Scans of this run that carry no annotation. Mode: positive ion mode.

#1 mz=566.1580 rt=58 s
strong (>30%): 127.0092 295.0485 522.1663 403.0681
medium (5-30%): 185.0796 462.1427 296.0516 523.1698 404.0706 171.0038

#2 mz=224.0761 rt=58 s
strong (>30%): 136.0535 119.0252 123.0205
medium (5-30%): 91.0276 120.0567 178.0679 165.0343 147.0222 186.0702 95.0230

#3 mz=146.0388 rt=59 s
strong (>30%): 91.0276 117.0332 118.0402 144.0581
medium (5-30%): 143.0510 115.0299 116.0343 92.0289 128.0282 89.0107

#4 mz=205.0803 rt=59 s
strong (>30%): 118.0412 146.0386 143.0513 144.0588
medium (5-30%): 132.0581 142.0435 115.0299 130.0424 170.0405 117.0347

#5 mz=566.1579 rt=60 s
strong (>30%): 127.0093 295.0486 522.1667 403.0685
medium (5-30%): 185.0796 296.0519 462.1435 523.1682 184.0716 404.0721

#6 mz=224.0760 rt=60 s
strong (>30%): 136.0533 119.0255
medium (5-30%): 123.0206 91.0277 178.0675 165.0349 147.0223 120.0570 186.0690 95.0231

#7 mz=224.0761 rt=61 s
strong (>30%): 136.0537 119.0254
medium (5-30%): 123.0209 91.0275 178.0672 165.0345 147.0228 95.0229 186.0690 185.0639

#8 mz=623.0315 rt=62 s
strong (>30%): 623.0308 540.0037
medium (5-30%): 477.9843 558.0167 475.9928 455.9829 393.9621 415.9663 413.9714 541.0074

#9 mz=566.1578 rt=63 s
strong (>30%): 127.0093 295.0484 522.1663 403.0678
medium (5-30%): 523.1684 185.0795 462.1422 296.0532 184.0712 375.0713

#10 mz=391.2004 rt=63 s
strong (>30%): 230.1232
medium (5-30%): 355.1780 307.1544 309.1693 212.1118 164.0885 231.1250 194.0995 216.1067 150.0700

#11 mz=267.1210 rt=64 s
strong (>30%): 120.0570 136.0391
medium (5-30%): 137.0365 166.0657 74.0296 98.9477 130.9803 84.0159 146.0390 176.0869

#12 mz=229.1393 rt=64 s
strong (>30%): 116.0462 86.0692
medium (5-30%): 70.0358 127.0095 117.0487
weak (<5%): 69.0406 87.0725 99.9965 143.0066 69.0287

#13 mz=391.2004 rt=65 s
strong (>30%): 230.1235 307.1542
medium (5-30%): 355.1773 309.1692 212.1108 164.0874 231.1269 357.1944 150.0704 248.1367

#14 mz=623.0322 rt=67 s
strong (>30%): 623.0309 540.0038
medium (5-30%): 558.0153 477.9835 475.9883 455.9784 393.9630 415.9657 541.0056 351.9500

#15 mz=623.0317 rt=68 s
strong (>30%): 623.0306 540.0036 558.0157
medium (5-30%): 477.9865 393.9634 475.9889 455.9812 415.9644 331.9446 413.9700

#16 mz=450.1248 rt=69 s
strong (>30%): 156.0564 110.0466 295.0489 239.0556
medium (5-30%): 267.0525 157.0597 296.0527 111.0494
weak (<5%): 240.0581 268.0546

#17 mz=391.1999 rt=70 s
strong (>30%): 230.1233
medium (5-30%): 307.1537 355.1760 309.1691 212.1126 164.0874 116.0468 86.0704 231.1261 373.1911

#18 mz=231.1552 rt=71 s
strong (>30%): 116.0462 72.0522 127.0088 70.0358 86.0687
medium (5-30%): 139.0173 117.0490 121.0062 73.0556 132.0789

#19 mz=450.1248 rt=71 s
strong (>30%): 156.0561 110.0464 295.0485
medium (5-30%): 239.0555 267.0514 157.0588 296.0516
weak (<5%): 240.0610 111.0503 95.0345

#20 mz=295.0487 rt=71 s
strong (>30%): 239.0551 136.0396
medium (5-30%): 240.0585 165.0503 267.0524 183.0627
weak (<5%): 121.0047 295.0490 120.0559 86.0686

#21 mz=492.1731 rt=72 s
strong (>30%): 295.0482
medium (5-30%): 95.0341 448.1817 296.0514 267.0521 239.0549 449.1848
weak (<5%): 268.0536 389.1058 240.0590

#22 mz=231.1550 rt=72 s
strong (>30%): 72.0519 116.0462 86.0688
medium (5-30%): 127.0085 70.0360 139.0188 132.0785 121.0042 129.0037
weak (<5%): 73.0547

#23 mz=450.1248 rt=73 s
strong (>30%): 156.0561 110.0465 295.0486
medium (5-30%): 239.0567 267.0526 296.0514 157.0572
weak (<5%): 111.0487 240.0590 95.0339

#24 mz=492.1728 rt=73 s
strong (>30%): 295.0485
medium (5-30%): 95.0343 448.1807 296.0524 239.0552 267.0517 449.1850
weak (<5%): 389.1066 361.1089 268.0541

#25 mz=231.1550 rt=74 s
strong (>30%): 72.0519 116.0468 86.0688
medium (5-30%): 127.0098 70.0359 95.0224 73.0547 121.0047 132.0798 139.0177

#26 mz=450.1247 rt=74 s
strong (>30%): 156.0562 110.0466 295.0485
medium (5-30%): 239.0555 267.0515 157.0590 296.0519
weak (<5%): 111.0493 240.0597 268.0535

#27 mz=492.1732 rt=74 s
strong (>30%): 295.0485
medium (5-30%): 448.1818 95.0342 267.0522 296.0515 239.0565 449.1841
weak (<5%): 268.0568 389.1054 361.1094

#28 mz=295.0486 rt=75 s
strong (>30%): 239.0559
medium (5-30%): 240.0584 165.0492 183.0625 121.0055
weak (<5%): 136.0401 267.0525 295.0479 211.0590 133.0062

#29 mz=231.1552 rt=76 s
strong (>30%): 72.0518 116.0465 86.0686
medium (5-30%): 127.0093 70.0362 121.0047 132.0772 73.0542 139.0176
weak (<5%): 95.0249

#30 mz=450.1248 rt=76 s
strong (>30%): 156.0563 110.0466 295.0482 239.0559
medium (5-30%): 267.0521 157.0585 296.0526
weak (<5%): 111.0499 240.0571 268.0544

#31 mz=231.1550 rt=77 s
strong (>30%): 72.0520 116.0462 127.0090
medium (5-30%): 86.0689 70.0360 73.0552 121.0075
weak (<5%): 132.0787 77.0114 95.0223

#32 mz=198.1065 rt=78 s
strong (>30%): 121.0155 97.0132 95.0343 139.0284 93.0179
medium (5-30%): 60.0511 69.0172 93.0416 122.0166 111.0287

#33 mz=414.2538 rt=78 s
strong (>30%): 311.1860 279.1573 95.0342 370.2608
medium (5-30%): 338.2353 312.1902 280.1600 237.1441 371.2653 158.0958

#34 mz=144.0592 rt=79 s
strong (>30%): 144.0587 115.0301 117.0345 91.0276
medium (5-30%): 142.0432 128.0293 116.0327 127.0321 118.0428 129.0326

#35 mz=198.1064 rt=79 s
strong (>30%): 121.0154 97.0137 95.0338 93.0186 139.0287
medium (5-30%): 122.0206 194.9808 111.0309 140.0328
weak (<5%): 94.0255

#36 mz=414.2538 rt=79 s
strong (>30%): 311.1856 279.1582 95.0336 370.2611
medium (5-30%): 338.2342 237.1446 312.1903 371.2647 280.1623 113.0464

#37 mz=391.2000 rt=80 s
strong (>30%): 230.1228 307.1539
medium (5-30%): 355.1776 216.1069 309.1694 212.1124 150.0697 164.0874 198.0969 116.0458

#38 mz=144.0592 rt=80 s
strong (>30%): 144.0588 115.0306 117.0359 91.0274
medium (5-30%): 142.0441 116.0335 127.0318 128.0285 90.0196 118.0437

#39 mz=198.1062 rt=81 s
strong (>30%): 121.0157 93.0185 97.0134 95.0339 139.0284
medium (5-30%): 122.0215 66.0048 176.9599 94.0234 60.0535

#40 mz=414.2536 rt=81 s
strong (>30%): 311.1856 279.1576 370.2615 95.0343
medium (5-30%): 312.1887 338.2327 237.1445 280.1617 371.2661
weak (<5%): 121.0769

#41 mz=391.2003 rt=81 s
strong (>30%): 230.1237 309.1697 216.1080 307.1542
medium (5-30%): 355.1764 212.1119 150.0700 164.0868 339.1817 198.0952

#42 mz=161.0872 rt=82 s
strong (>30%): 144.0591 143.0513
medium (5-30%): 117.0451 115.0301 155.0401 145.0634 91.0277 116.0330 145.0436
weak (<5%): 127.0303

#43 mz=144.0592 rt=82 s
strong (>30%): 144.0594 115.0300 117.0365
medium (5-30%): 91.0273 142.0438 127.0314 116.0370 128.0280 126.0246 118.0422

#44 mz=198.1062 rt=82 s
strong (>30%): 121.0155 97.0140
medium (5-30%): 95.0340 93.0186 139.0282 111.0308 69.0150
weak (<5%): 122.0167 176.9614 121.0774

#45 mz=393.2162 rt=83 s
strong (>30%): 230.1234 216.1066 309.1693 307.1533
medium (5-30%): 150.0701 355.1770 212.1103 198.0964 339.1813 182.0984

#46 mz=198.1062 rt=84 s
strong (>30%): 121.0158 97.0141 95.0340 93.0180
medium (5-30%): 139.0287 68.0198 60.0519 94.0266 118.0613
weak (<5%): 103.0386

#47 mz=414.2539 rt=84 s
strong (>30%): 311.1855 279.1576 370.2607 95.0339
medium (5-30%): 312.1876 338.2333 237.1463 113.0459 280.1587 371.2620

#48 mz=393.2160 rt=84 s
strong (>30%): 230.1239 216.1062 309.1696 307.1539
medium (5-30%): 150.0691 212.1124 355.1779 198.0945 164.0866 231.1268

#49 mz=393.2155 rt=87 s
strong (>30%): 230.1238 216.1063 309.1696 150.0701
medium (5-30%): 307.1540 355.1758 212.1115 198.0956 231.1273 339.1805

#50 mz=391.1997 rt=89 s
strong (>30%): 230.1231 309.1689 216.1066 307.1532
medium (5-30%): 150.0703 355.1786 212.1105 164.0863 198.0949 231.1269

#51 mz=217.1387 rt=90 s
strong (>30%): 84.0167 130.0268 200.1100
medium (5-30%): 102.0301 71.0559 85.0026 88.0835 201.1124 127.0104
weak (<5%): 68.0198

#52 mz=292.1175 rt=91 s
strong (>30%): 120.0568 239.0553
medium (5-30%): 188.0525 84.0170 136.0522 230.1015 146.0391 186.0732 170.0768 166.0667

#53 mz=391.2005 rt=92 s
strong (>30%): 230.1231 307.1538 355.1776 309.1696
medium (5-30%): 216.1080 150.0699 212.1114 231.1278 164.0868 357.1947

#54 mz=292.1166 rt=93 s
strong (>30%): 120.0569
medium (5-30%): 188.0529 239.0549 230.1018 136.0552 84.0167 186.0735 103.0292 170.0763 232.0813

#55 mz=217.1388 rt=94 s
strong (>30%): 144.0583
medium (5-30%): 130.0259 84.0168 145.0631 200.1131
weak (<5%): 117.0330 128.0264 127.0064 71.0580 156.0598

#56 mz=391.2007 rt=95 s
strong (>30%): 230.1242 307.1531 355.1778
medium (5-30%): 309.1704 216.1053 212.1117 164.0853 150.0703 198.0936 231.1264

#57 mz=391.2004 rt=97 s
strong (>30%): 230.1240 307.1543
medium (5-30%): 355.1784 309.1681 216.1070 212.1117 116.0463 150.0717 164.0856 231.1254

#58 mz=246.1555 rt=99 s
strong (>30%): 85.0011
medium (5-30%): 144.0791 246.1560 187.0789
weak (<5%): 121.0047 239.0573 210.0530 70.0358 98.0335 182.0122

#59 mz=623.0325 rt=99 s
strong (>30%): 623.0321 540.0037
medium (5-30%): 477.9862 558.0111 393.9637 475.9901 455.9815 413.9684 541.0054 415.9663

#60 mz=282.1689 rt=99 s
strong (>30%): 124.0635 95.0337 282.1678 110.0468 122.0470 165.0814 239.0566 156.0557
medium (5-30%): 152.0734 107.0360

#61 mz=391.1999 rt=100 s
strong (>30%): 230.1234 355.1767 307.1542
medium (5-30%): 212.1109 309.1705 150.0700 164.0892 216.1051 116.0454 248.1338

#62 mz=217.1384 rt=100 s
strong (>30%): 144.0594 200.1107 84.0174
medium (5-30%): 130.0270 145.0642 143.0500 88.0856
weak (<5%): 102.0304 210.0477 127.0306

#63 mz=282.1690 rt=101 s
strong (>30%): 124.0638 95.0338 122.0477 110.0469 239.0537
medium (5-30%): 107.0349 282.1695 156.0563 83.0320 97.0516

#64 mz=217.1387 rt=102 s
strong (>30%): 144.0594 84.0174 200.1108 130.0259
medium (5-30%): 88.0851 84.9998 210.0529 143.0515 175.0138 171.1297

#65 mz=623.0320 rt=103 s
strong (>30%): 623.0312 540.0045 477.9839
medium (5-30%): 558.0135 455.9831 475.9909 393.9629 413.9706 415.9647 331.9435

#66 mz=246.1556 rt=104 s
strong (>30%): 85.0011
medium (5-30%): 246.1555 144.0797 187.0781
weak (<5%): 129.0552 86.0044 185.0623 194.0063 239.0543 108.0213

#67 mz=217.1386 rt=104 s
strong (>30%): 144.0588 84.0167 200.1100 130.0276
medium (5-30%): 88.0861 210.0509 143.0524 84.9997 175.0123 171.0106

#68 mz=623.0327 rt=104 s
strong (>30%): 623.0318 540.0038
medium (5-30%): 558.0157 477.9869 393.9617 475.9873 455.9821 413.9719 541.0075 415.9654

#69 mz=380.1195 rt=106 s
strong (>30%): 245.0239 277.0509 336.1273
medium (5-30%): 239.0564 278.0541 124.9939 246.0278 126.0019 121.0046 295.0479

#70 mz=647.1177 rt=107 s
strong (>30%): 335.0427
medium (5-30%): 295.0487 336.0437 313.0581 323.0268 387.0298 353.0536 314.0240 267.0522
weak (<5%): 631.0829

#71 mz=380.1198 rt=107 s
strong (>30%): 245.0233 277.0505 336.1265 239.0556
medium (5-30%): 124.9929 295.0482 121.0042 250.0424 278.0519 267.0490

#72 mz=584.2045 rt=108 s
strong (>30%): 325.0891 147.0371
medium (5-30%): 454.1371 231.0303 326.0927 327.0844 437.1468 295.0468 566.1931 254.0502

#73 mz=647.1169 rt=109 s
strong (>30%): 335.0424
medium (5-30%): 336.0450 295.0469 313.0581 296.0524 353.0550 332.0291 631.0807 323.0284
weak (<5%): 645.0728

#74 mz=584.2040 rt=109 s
strong (>30%): 325.0889
medium (5-30%): 231.0282 147.0374 566.1938 454.1373 437.1478 177.0134 326.0932 149.0534 327.0873

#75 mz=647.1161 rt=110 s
strong (>30%): 335.0431
medium (5-30%): 295.0485 336.0443 313.0616 353.0518 332.0356 369.0159
weak (<5%): 323.0275 631.0876 337.0502

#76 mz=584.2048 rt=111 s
strong (>30%): 325.0902 454.1359 147.0364 231.0290
medium (5-30%): 177.0132 327.0883 437.1450 326.0917 566.1890 295.0523

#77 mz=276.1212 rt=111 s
strong (>30%): 188.0520 146.0376
medium (5-30%): 121.0061 144.0630 239.0553 189.0556 159.0705 130.0419 132.0597 194.0050

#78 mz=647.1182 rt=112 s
strong (>30%): 335.0422
medium (5-30%): 336.0475 295.0482 313.0613 323.0268 387.0288 353.0558 296.0507 239.0573
weak (<5%): 317.0315

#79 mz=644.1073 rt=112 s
strong (>30%): 335.0424 295.0482
medium (5-30%): 336.0463 313.0609 323.0280 332.0347
weak (<5%): 267.0518 353.0545 317.0305 387.0321

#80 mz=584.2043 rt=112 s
strong (>30%): 325.0881 231.0289 454.1374
medium (5-30%): 326.0933 147.0366 566.1908 254.0499 295.0525 270.0815 149.0528

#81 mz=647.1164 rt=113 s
strong (>30%): 335.0433
medium (5-30%): 295.0488 336.0464 313.0622 353.0540 332.0345 323.0304 631.0859 239.0532
weak (<5%): 387.0334

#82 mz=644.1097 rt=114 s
strong (>30%): 335.0422 295.0499
medium (5-30%): 313.0591 336.0466 353.0536 323.0320 296.0546 332.0329 387.0329
weak (<5%): 267.0502

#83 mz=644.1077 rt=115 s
strong (>30%): 335.0427 295.0476
medium (5-30%): 323.0290 313.0586 336.0468 332.0351 296.0536 353.0581
weak (<5%): 314.0659 267.0538

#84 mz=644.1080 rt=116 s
strong (>30%): 335.0429 295.0479
medium (5-30%): 313.0588 336.0454 296.0523 353.0551 323.0298
weak (<5%): 314.0630 267.0521 314.0249

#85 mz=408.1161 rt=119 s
strong (>30%): 245.0240 305.0471
medium (5-30%): 364.1230 246.0291 185.0820 239.0568 217.0282 295.0493 121.0047 126.0023

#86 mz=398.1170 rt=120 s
strong (>30%): 239.0554 295.0480 267.0517
medium (5-30%): 240.0602 104.0441 296.0525 87.0182 268.0573 321.0565 194.0028

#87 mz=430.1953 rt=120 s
strong (>30%): 327.1278 309.1164
medium (5-30%): 386.2013 328.1305 239.0583 295.0485 310.1201 124.9952 127.0110 291.1021

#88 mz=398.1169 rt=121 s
strong (>30%): 239.0548 295.0489
medium (5-30%): 267.0516 240.0596 104.0448 296.0518 268.0560 121.0047 87.0166
weak (<5%): 369.0116

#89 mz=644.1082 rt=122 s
strong (>30%): 335.0420 295.0480
medium (5-30%): 313.0595 336.0462 323.0303 332.0310 353.0569 296.0482 369.0202
weak (<5%): 309.0267

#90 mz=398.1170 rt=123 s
strong (>30%): 239.0561 295.0484 267.0523
medium (5-30%): 240.0606 87.0170 104.0451 296.0528
weak (<5%): 268.0564 294.1714 86.0328

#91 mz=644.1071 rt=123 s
strong (>30%): 335.0434 295.0486
medium (5-30%): 332.0353 313.0586 323.0289 336.0443 296.0520 353.0516
weak (<5%): 267.0538 318.0374

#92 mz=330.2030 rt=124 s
strong (>30%): 239.0554 295.0487
medium (5-30%): 267.0521 217.1132 145.0066 121.0047 95.0346 240.0572 330.2037 158.0608

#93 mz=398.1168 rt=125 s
strong (>30%): 239.0557 295.0489 267.0517
medium (5-30%): 296.0515 240.0588 104.0449 87.0173 86.0330 121.0056 110.0488

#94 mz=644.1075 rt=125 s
strong (>30%): 335.0425 295.0483
medium (5-30%): 313.0585 323.0269 336.0453 332.0334 296.0530 353.0522
weak (<5%): 314.0229 387.0301

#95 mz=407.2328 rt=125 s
strong (>30%): 230.1233 323.1862 212.1137 371.2074 196.1166
medium (5-30%): 164.0876 231.1263 353.1981 239.0575 194.0994

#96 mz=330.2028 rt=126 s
strong (>30%): 239.0561 295.0495
medium (5-30%): 217.1120 267.0517 240.0593 157.0788 121.0037 95.0350 200.0856 145.0078

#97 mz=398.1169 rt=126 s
strong (>30%): 239.0559 295.0475 267.0526
medium (5-30%): 240.0595 104.0452 87.0171 296.0522 268.0541 86.0333 121.0046

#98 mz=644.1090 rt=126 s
strong (>30%): 335.0423 295.0487
medium (5-30%): 323.0278 313.0586 336.0475 296.0526 332.0366 353.0512 387.0290
weak (<5%): 314.0625

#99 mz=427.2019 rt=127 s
strong (>30%): 343.1556 216.1083 150.0704 295.0489 391.1773
medium (5-30%): 198.0936 180.0813 373.1682 239.0574 386.2036

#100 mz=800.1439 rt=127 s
strong (>30%): 313.0597 295.0482 488.0700 488.5747 323.0291 332.0347 479.0675 645.0740 296.0531 663.0800

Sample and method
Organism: Scutiger ellisii
MS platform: impact HD
This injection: setting: wild collected, mushroom festival, rural; material: mushroom fruiting body tissue; extract: methanol
Title: Mount Pisgah Mushrooms 2019 Samples
MassIVE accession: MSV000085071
